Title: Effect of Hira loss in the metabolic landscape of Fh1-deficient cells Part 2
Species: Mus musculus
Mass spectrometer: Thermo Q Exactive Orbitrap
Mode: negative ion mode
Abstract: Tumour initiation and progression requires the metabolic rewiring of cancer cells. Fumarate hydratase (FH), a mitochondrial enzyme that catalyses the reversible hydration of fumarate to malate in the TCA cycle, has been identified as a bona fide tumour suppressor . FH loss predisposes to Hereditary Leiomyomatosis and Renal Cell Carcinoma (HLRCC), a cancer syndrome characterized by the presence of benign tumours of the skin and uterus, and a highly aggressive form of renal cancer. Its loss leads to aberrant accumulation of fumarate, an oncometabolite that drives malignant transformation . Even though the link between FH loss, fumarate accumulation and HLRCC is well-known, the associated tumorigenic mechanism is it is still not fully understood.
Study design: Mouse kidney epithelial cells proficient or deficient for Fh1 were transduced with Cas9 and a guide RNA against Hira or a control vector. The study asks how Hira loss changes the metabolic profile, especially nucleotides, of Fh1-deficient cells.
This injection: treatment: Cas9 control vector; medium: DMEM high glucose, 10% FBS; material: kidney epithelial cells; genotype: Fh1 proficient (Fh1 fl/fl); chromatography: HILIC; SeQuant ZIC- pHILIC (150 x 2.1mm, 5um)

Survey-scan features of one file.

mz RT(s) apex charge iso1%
324.964 806 1.0e5 - -
98.025 808 7.3e5 - -
352.968 809 1.9e5 - -
292.914 809 1.7e5 - -
96.956 809 1.1e5 - -
359.050 809 8.5e4 - -
314.896 810 3.3e5 - -
465.982 810 2.3e5 - -
334.958 810 1.9e5 - -
109.041 810 1.5e5 - -
412.872 810 1.2e5 - -
82.030 810 9.6e4 - -
97.041 810 9.2e4 - -
336.878 810 8.1e4 - -
176.926 812 5.6e5 - -
266.900 812 3.4e5 - -
75.009 812 2.0e5 - -
359.040 812 1.8e5 - -
345.025 812 1.1e5 - -
191.129 812 8.7e4 - -
89.024 813 8.9e5 - -
78.959 813 7.9e5 - -
84.009 813 7.5e5 1 5
247.057 813 4.6e5 1 13
98.964 813 3.4e5 - -
96.956 813 3.3e5 - -
96.963 813 3.1e5 - -
174.937 813 1.8e5 - -
96.954 813 1.5e5 - -
219.186 813 1.1e5 - -
292.905 813 8.5e4 - -
196.885 814 5.2e5 - -
73.029 814 4.9e5 - -
195.927 814 4.6e5 - -
97.959 814 3.7e5 - -
176.917 814 3.6e5 - -
603.956 814 3.3e5 - -
314.877 814 3.0e5 - -
336.859 814 2.9e5 - -
118.942 814 2.4e5 - -
218.905 814 2.0e5 - -
406.015 814 2.0e5 - -
96.965 814 1.4e5 - -
259.839 814 1.2e5 - -
96.966 814 1.2e5 - -
219.164 814 1.2e5 - -
96.952 814 1.1e5 - -
144.067 814 1.1e5 - -
292.895 814 9.8e4 - -
229.046 814 9.5e4 - -
276.842 814 9.2e4 - -
87.009 815 4.8e5 - -
112.052 815 3.8e5 - -
308.048 815 2.6e5 - -
314.886 815 1.7e5 - -
151.040 815 1.5e5 - -
85.030 817 8.4e5 1 4
111.009 817 5.5e5 - -
216.919 817 4.7e5 - -
135.082 817 1.2e5 - -
336.868 817 1.1e5 - -
122.033 817 1.0e5 - -
80.965 818 3.2e5 - -
73.029 819 5.6e5 - -
254.904 819 1.8e5 - -
92.025 819 8.6e4 - -
370.969 820 1.3e5 - -
352.959 820 9.4e4 - -
223.028 820 8.6e4 - -
580.939 823 7.8e5 1 11
244.997 823 2.5e5 - -
678.915 823 1.2e5 - -
493.947 823 1.2e5 2 52
624.901 823 1.1e5 - -
520.908 823 8.8e4 - -
553.925 823 8.6e4 - -
723.920 823 8.5e4 - -
78.959 824 6.9e5 - -
602.922 824 6.8e5 1 9
402.995 824 5.8e5 1 10
251.962 824 4.0e5 2 23
372.985 824 1.9e5 - -
294.862 824 9.9e4 - -
798.870 824 8.9e4 - -
504.930 825 9.8e5 1 22
168.981 825 4.4e5 - -
700.892 825 2.6e5 1 26
542.932 825 8.2e4 1 55
154.966 827 8.1e5 - -
84.009 827 6.8e5 1 3
129.056 827 3.5e5 - -
504.946 827 2.7e5 - -
290.968 827 2.1e5 - -
282.963 827 1.3e5 - -
722.878 827 1.1e5 - -
442.017 828 8.4e5 1 12
275.018 828 2.9e5 - -
284.911 828 2.0e5 - -
296.820 828 1.7e5 - -
624.890 828 8.6e4 - -
98.025 829 6.8e5 - -
112.052 829 3.9e5 - -
149.044 829 8.7e4 - -
604.071 830 3.8e5 1 17
288.987 832 2.0e5 - -
146.013 832 9.2e4 - -
121.051 833 1.0e5 - -
191.010 834 1.4e5 - -
377.013 834 1.1e5 - -
300.950 834 9.0e4 - -
176.936 835 7.4e5 - -
412.883 835 2.7e5 - -
116.929 837 8.7e5 - -
84.009 837 6.7e5 - -
178.884 837 3.6e5 - -
197.895 837 2.9e5 - -
296.820 837 2.2e5 - -
205.035 837 1.7e5 - -
167.058 837 1.2e5 - -
194.900 837 1.1e5 - -
184.955 837 8.9e4 - -
133.014 838 8.1e5 - -
134.895 838 5.0e5 - -
146.046 838 2.5e5 - -
145.062 838 2.3e5 - -
244.059 838 1.3e5 - -
334.880 838 9.4e4 - -
89.024 840 8.1e5 - -
73.030 842 5.1e5 - -
579.955 843 2.6e5 - -
314.906 844 3.9e5 - -
677.932 844 9.7e4 - -
292.924 845 5.4e5 - -
254.913 845 2.4e5 - -
85.030 847 5.6e5 - -
251.470 847 2.6e5 2 24
503.945 847 1.7e5 - -
503.961 847 1.1e5 - -
97.041 847 8.5e4 - -
482.981 848 2.9e5 1 32
191.011 848 1.8e5 - -
601.939 849 2.0e5 - -
422.088 849 1.7e5 - -
699.914 849 1.3e5 - -
406.035 851 8.3e4 - -
116.929 853 1.0e6 - -
89.025 853 8.5e5 - -
153.067 853 2.6e5 - -
134.895 853 2.1e5 - -
191.027 853 1.4e5 - -
386.034 853 1.2e5 - -
290.945 853 8.7e4 - -
191.029 854 1.6e5 - -
219.185 854 1.1e5 - -
87.009 856 5.3e5 - -
147.030 862 4.9e5 - -
73.030 863 5.2e5 - -
289.010 863 8.4e4 - -
601.010 865 2.7e5 1 21
698.987 865 2.2e5 1 18
796.965 865 1.2e5 - -
720.970 865 9.9e4 - -
89.025 867 8.4e5 - -
84.009 867 6.7e5 - -
134.895 867 3.1e5 - -
274.873 867 2.0e5 - -
216.854 867 1.7e5 - -
123.946 867 1.4e5 - -
105.936 867 1.3e5 - -
136.892 867 1.1e5 - -
272.884 867 9.5e4 - -
98.967 868 2.4e5 - -
78.959 870 4.6e5 - -
96.960 872 5.7e5 - -
360.971 873 9.3e4 - -
98.025 875 7.0e5 - -
152.035 876 2.4e5 - -
174.947 879 2.0e5 - -
93.019 879 1.0e5 - -
112.052 880 4.0e5 - -
208.976 880 2.1e5 - -
521.984 882 8.0e5 - -
458.949 884 9.7e4 - -
136.962 884 9.2e4 - -
85.030 885 5.4e5 - -
216.854 885 1.2e5 - -
78.959 886 3.1e5 - -
543.951 887 1.7e5 - -
191.011 887 9.8e4 - -
522.987 890 1.0e5 - -
102.064 891 4.3e5 - -
78.959 891 3.7e5 - -
94.993 893 2.2e5 - -
174.988 893 9.6e4 - -
286.013 894 1.3e5 - -
98.025 895 7.1e5 - -
85.030 896 5.4e5 - -
220.900 896 1.4e5 - -
267.018 896 1.3e5 - -
118.952 898 1.7e5 - -
87.009 899 4.9e5 - -
96.960 899 3.3e5 - -
260.892 899 1.2e5 - -
238.911 900 1.3e5 - -
152.927 900 1.0e5 - -
112.052 902 3.6e5 - -
96.009 902 2.7e5 - -
84.009 903 6.3e5 - -
99.926 903 2.3e5 - -
117.929 903 2.1e5 - -
180.842 903 8.4e4 - -
323.146 904 1.5e5 - -
112.937 904 9.3e4 - -
98.025 905 6.9e5 - -
155.035 905 3.3e5 - -
80.965 905 2.7e5 - -
111.045 905 2.3e5 - -
224.916 905 1.2e5 - -
176.942 905 8.7e4 - -
216.928 914 5.9e5 - -
239.140 914 4.0e5 1 18
143.916 914 3.7e5 - -
241.145 914 1.6e5 - -
238.109 914 1.3e5 - -
146.046 914 9.5e4 - -
203.089 914 9.2e4 - -
265.057 916 7.6e5 1 6
170.997 916 5.9e5 - -
293.176 916 3.4e5 1 19
243.075 916 2.5e5 - -
118.051 916 2.4e5 - -
195.906 916 1.9e5 - -
185.091 916 1.5e5 - -
115.921 916 1.5e5 - -
198.918 916 1.3e5 - -
434.865 916 1.2e5 - -
433.145 916 1.0e5 - -
319.064 916 8.6e4 - -
363.022 916 8.2e4 - -
169.098 917 7.6e5 1 8
87.009 917 4.9e5 - -
96.009 917 3.2e5 - -
285.135 917 3.2e5 1 18
385.016 917 2.4e5 - -
181.072 917 1.9e5 - -
164.035 917 1.8e5 - -
140.072 917 1.7e5 - -
219.066 917 8.0e4 - -
78.959 918 2.7e5 - -
336.888 918 2.2e5 - -
313.186 918 2.0e5 - -
287.039 918 1.6e5 - -
156.067 918 1.1e5 - -
265.045 918 9.2e4 - -
219.167 918 8.6e4 - -
98.025 919 6.8e5 - -
428.017 919 9.7e4 - -
73.030 921 4.6e5 - -
210.992 923 6.9e5 1 6
143.916 926 6.8e5 - -
84.009 926 5.8e5 1 6
85.030 926 5.3e5 - -
99.926 926 2.0e5 - -
114.934 926 9.1e4 - -
98.025 931 6.9e5 - -
87.009 931 4.5e5 - -
78.959 931 2.6e5 - -
260.892 931 8.7e4 - -
112.937 932 4.7e5 - -
85.030 933 5.1e5 1 5
84.009 936 6.1e5 - -
152.986 936 8.4e4 - -
98.025 939 7.0e5 - -
413.023 939 1.1e5 - -
89.025 940 8.1e5 - -
293.064 940 5.3e5 1 8
73.030 940 4.7e5 - -
369.198 940 3.1e5 1 19
178.060 940 1.2e5 - -
156.078 940 1.1e5 - -
521.328 940 9.7e4 - -
229.062 940 9.0e4 - -
213.084 940 8.6e4 - -
195.086 941 6.0e5 1 8
271.082 941 5.2e5 - -
347.217 941 3.1e5 1 13
445.193 941 2.3e5 1 16
315.046 941 1.7e5 - -
106.041 941 1.6e5 - -
384.193 941 1.5e5 - -
467.176 941 1.4e5 - -
543.170 941 1.1e5 - -
619.306 941 1.1e5 - -
565.154 941 1.0e5 - -
489.159 941 8.3e4 - -
391.041 942 1.7e5 - -
174.102 942 1.3e5 - -
235.079 944 1.5e5 - -
369.058 944 1.1e5 - -
87.009 945 4.4e5 - -
137.036 945 8.7e4 - -
80.965 947 2.6e5 - -
85.030 949 5.2e5 - -
73.030 949 4.8e5 - -
78.959 949 2.2e5 - -
99.926 949 1.8e5 - -
122.025 954 1.2e5 - -
124.040 954 9.4e4 - -
85.030 956 4.9e5 - -
84.009 957 5.7e5 - -
143.916 960 2.7e5 - -
99.926 960 1.7e5 - -
87.009 961 4.6e5 - -
80.965 961 2.6e5 - -
184.061 961 8.2e4 - -
226.937 961 8.1e4 - -
220.900 964 1.2e5 - -
78.959 966 2.3e5 - -
336.888 966 1.1e5 - -
192.920 966 9.7e4 - -
85.030 970 4.8e5 - -
90.971 970 2.7e5 - -
85.030 975 4.7e5 - -
136.950 977 1.2e5 - -
99.926 978 1.2e5 - -
260.892 979 1.5e5 - -
85.030 984 4.8e5 - -
98.025 986 6.9e5 - -
78.959 987 2.0e5 - -
73.030 989 4.6e5 - -
80.965 989 2.6e5 - -
78.959 991 2.1e5 - -
140.919 991 1.2e5 - -
78.919 992 1.4e5 - -
176.942 992 1.3e5 - -
116.929 996 9.7e5 - -
87.009 996 4.4e5 - -
143.916 996 3.5e5 - -
238.911 997 1.2e5 - -
168.050 997 9.5e4 - -
78.959 1000 1.9e5 - -
84.009 1001 5.1e5 1 5
73.030 1004 4.7e5 1 5
156.949 1004 9.6e4 - -
85.030 1005 4.7e5 - -
80.917 1009 1.6e5 - -
89.025 1010 7.8e5 - -
143.916 1010 7.3e5 - -
100.986 1010 4.5e5 - -
87.009 1010 4.2e5 - -
105.936 1010 2.5e5 - -
99.926 1010 1.5e5 - -
142.917 1010 1.1e5 - -
144.916 1010 8.6e4 - -
85.030 1013 4.8e5 - -
101.024 1013 4.3e5 1 5
106.041 1013 1.5e5 - -
109.041 1013 1.2e5 - -
98.025 1014 6.9e5 - -
111.020 1014 1.5e5 - -
78.959 1015 1.6e5 - -
85.030 1018 4.4e5 - -
100.986 1022 4.5e5 - -
74.994 1022 9.3e4 - -
126.031 1024 2.0e5 - -
206.047 1024 1.4e5 - -
156.943 1024 1.4e5 - -
94.981 1027 8.2e5 - -
87.009 1027 4.5e5 - -
99.926 1034 1.9e5 - -
78.959 1034 1.5e5 - -
73.030 1036 4.5e5 1 5
90.971 1037 2.6e5 - -
116.929 1038 8.6e5 - -
143.916 1038 3.9e5 - -
93.001 1042 1.9e5 - -
120.972 1042 1.3e5 - -
103.015 1042 1.3e5 - -
94.030 1042 9.1e4 - -
100.986 1045 5.4e5 - -
78.959 1045 1.4e5 - -
116.929 1047 6.3e5 - -
94.993 1047 5.5e5 - -
106.041 1049 1.2e5 - -
180.958 1050 1.2e5 - -
95.025 1050 9.1e4 - -
98.025 1051 6.4e5 - -
140.966 1051 9.4e4 - -
219.187 1051 9.2e4 - -
158.944 1052 3.0e5 - -
222.915 1054 1.1e5 - -
85.030 1055 5.0e5 - -
87.009 1055 4.4e5 - -
80.965 1055 2.4e5 - -
300.885 1056 8.4e4 - -
224.916 1058 3.9e5 - -
264.908 1058 3.0e5 - -
246.930 1058 1.1e5 - -
200.958 1058 1.0e5 - -
98.025 1059 6.8e5 - -
